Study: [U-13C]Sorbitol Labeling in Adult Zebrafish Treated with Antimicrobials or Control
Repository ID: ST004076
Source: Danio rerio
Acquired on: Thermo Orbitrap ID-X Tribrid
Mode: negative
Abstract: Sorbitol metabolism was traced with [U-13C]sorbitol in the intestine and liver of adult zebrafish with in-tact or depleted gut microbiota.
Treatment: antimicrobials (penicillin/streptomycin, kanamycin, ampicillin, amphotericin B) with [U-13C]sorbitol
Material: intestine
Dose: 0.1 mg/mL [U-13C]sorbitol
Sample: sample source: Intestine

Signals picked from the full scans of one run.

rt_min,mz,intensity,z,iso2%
0.07,146.046,5.0e3,-,-
0.08,82.041,3.4e4,-,-
0.08,287.995,2.2e4,-,-
0.08,122.036,1.8e4,-,-
0.08,124.052,1.7e4,-,-
0.08,245.983,6.2e3,-,-
0.08,96.057,6.2e3,-,-
0.08,97.041,5.6e3,-,-
0.08,136.051,5.6e3,-,-
0.08,161.047,5.3e3,-,-
0.08,135.031,4.8e3,-,-
0.08,149.047,4.6e3,-,-
0.08,110.036,4.2e3,-,-
0.08,232.979,4.0e3,-,-
0.09,123.902,1.1e5,-,-
0.09,125.900,4.9e4,-,-
0.09,116.934,1.5e4,-,-
0.09,172.958,1.2e4,-,-
0.09,147.946,8.0e3,-,-
0.09,295.191,5.5e3,1,-
0.09,127.897,4.7e3,-,-
0.09,149.944,4.6e3,-,-
0.09,139.938,4.3e3,-,-
0.09,123.056,4.3e3,-,-
0.10,120.038,1.5e4,-,-
0.11,109.942,4.6e3,-,-
0.11,121.030,4.4e3,-,-
0.12,68.996,6.1e4,-,-
0.12,248.973,1.2e4,-,-
0.12,212.979,5.3e3,-,-
0.12,99.006,4.5e3,-,-
0.12,362.970,4.3e3,-,-
0.13,96.960,5.3e3,-,-
0.13,168.990,5.1e3,-,-
0.13,155.004,3.9e3,-,-
0.14,116.929,1.1e5,-,-
0.14,256.237,4.1e3,1,-
0.15,68.996,5.8e4,-,-
0.16,141.020,1.1e4,-,-
0.16,127.001,6.3e3,-,-
0.18,151.043,4.8e3,-,-
0.19,68.996,4.9e4,-,-
0.19,143.108,1.3e4,-,-
0.19,158.939,7.7e3,-,-
0.19,121.029,7.6e3,-,-
0.19,106.041,3.8e3,-,-
0.20,114.936,1.6e4,-,-
0.20,135.895,7.5e3,-,-
0.20,118.918,5.8e3,-,-
0.21,105.990,5.8e3,-,-
0.23,157.123,6.4e4,-,-
0.23,117.929,5.6e3,-,-
0.24,105.989,9.9e3,-,-
0.24,87.009,4.3e3,-,-
0.25,134.895,1.3e5,-,-
0.25,136.892,3.3e4,-,-
0.25,118.919,3.8e3,-,-
0.28,115.076,4.6e3,-,-
0.29,89.025,7.1e4,-,-
0.29,101.061,8.3e3,-,-
0.29,98.025,4.1e3,-,-
0.34,112.987,7.6e3,-,-
0.34,151.043,4.1e3,-,-
0.37,118.993,3.9e4,-,-
0.37,114.936,1.1e4,-,-
0.38,121.031,4.5e3,-,-
0.41,128.010,3.9e3,-,-
0.42,120.038,2.7e4,-,-
0.43,143.991,9.4e3,-,-
0.45,120.039,2.1e4,-,-
0.45,88.040,8.8e3,-,-
0.47,73.030,4.2e4,-,-
0.48,194.905,5.4e3,-,-
0.52,114.936,8.7e3,-,-
0.53,87.009,7.2e3,-,-
0.59,114.936,8.8e3,-,-
0.59,125.900,6.8e3,-,-
0.59,117.019,3.9e3,-,-
0.60,89.025,8.1e4,-,-
0.60,101.024,1.0e4,-,-
0.61,161.913,1.1e4,-,-
0.66,114.936,9.2e3,-,-
0.68,89.024,8.6e4,-,-
0.68,88.004,6.4e3,-,-
0.72,120.038,2.7e4,-,-
0.75,119.037,1.3e4,-,-
0.77,134.895,7.3e4,-,-
0.77,120.038,2.5e4,-,-
0.80,156.991,4.3e4,-,-
0.82,114.936,7.9e3,-,-
0.84,120.038,2.5e4,-,-
0.84,114.936,7.4e3,-,-
0.86,124.040,4.1e3,-,-
0.90,130.087,1.9e4,1,-
0.90,119.947,1.1e4,-,-
0.91,129.056,5.2e3,-,-
0.92,94.981,7.9e4,-,-
0.93,119.037,1.3e4,-,-
0.94,73.030,4.8e4,-,-
0.96,78.959,1.0e4,-,-
